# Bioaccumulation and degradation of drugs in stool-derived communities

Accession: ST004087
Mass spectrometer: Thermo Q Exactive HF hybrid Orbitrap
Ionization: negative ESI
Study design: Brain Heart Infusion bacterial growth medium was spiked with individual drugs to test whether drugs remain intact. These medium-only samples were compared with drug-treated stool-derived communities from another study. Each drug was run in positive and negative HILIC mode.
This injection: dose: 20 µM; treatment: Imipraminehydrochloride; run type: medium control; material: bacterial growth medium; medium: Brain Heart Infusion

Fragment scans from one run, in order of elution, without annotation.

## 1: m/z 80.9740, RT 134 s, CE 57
77.1094(999)

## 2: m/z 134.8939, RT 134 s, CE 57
134.8939(999)
99.9250(191)

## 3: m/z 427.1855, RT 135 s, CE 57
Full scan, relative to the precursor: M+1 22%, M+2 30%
373.3371(999)
374.4167(925)
195.2458(879)
123.8902(816)

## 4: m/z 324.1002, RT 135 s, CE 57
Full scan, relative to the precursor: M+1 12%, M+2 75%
288.1231(999)
237.7345(331)
84.0050(327)
245.1462(318)

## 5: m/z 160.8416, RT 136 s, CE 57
160.8416(999)
160.8012(20)
160.8735(19)
160.8887(9)

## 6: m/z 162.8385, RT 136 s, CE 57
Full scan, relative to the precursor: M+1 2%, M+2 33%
162.8386(999)
114.8373(7)
57.0580(6)

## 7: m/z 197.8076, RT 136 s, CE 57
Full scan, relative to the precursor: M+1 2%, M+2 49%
162.8385(999)
197.8077(826)
160.8415(356)

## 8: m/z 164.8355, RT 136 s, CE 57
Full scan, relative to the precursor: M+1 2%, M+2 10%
164.8356(999)
122.9762(9)

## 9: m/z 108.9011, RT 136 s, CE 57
108.9013(999)
104.3810(324)
80.6337(323)
94.3318(314)
54.6763(293)
66.1875(284)
77.4449(274)
66.8868(257)

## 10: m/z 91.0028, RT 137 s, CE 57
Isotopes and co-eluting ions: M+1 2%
60.7673(999)
62.8862(991)
69.6631(981)
65.1137(944)
87.5808(928)
85.6669(903)
72.7744(867)

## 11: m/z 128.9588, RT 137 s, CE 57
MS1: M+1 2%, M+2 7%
69.5647(999)
72.4562(914)
89.3534(859)
52.5813(837)
123.2384(824)

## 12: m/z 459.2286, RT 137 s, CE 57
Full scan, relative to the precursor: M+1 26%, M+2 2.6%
459.2314(999)
227.1399(233)
355.9614(190)
136.0054(173)
125.8804(172)
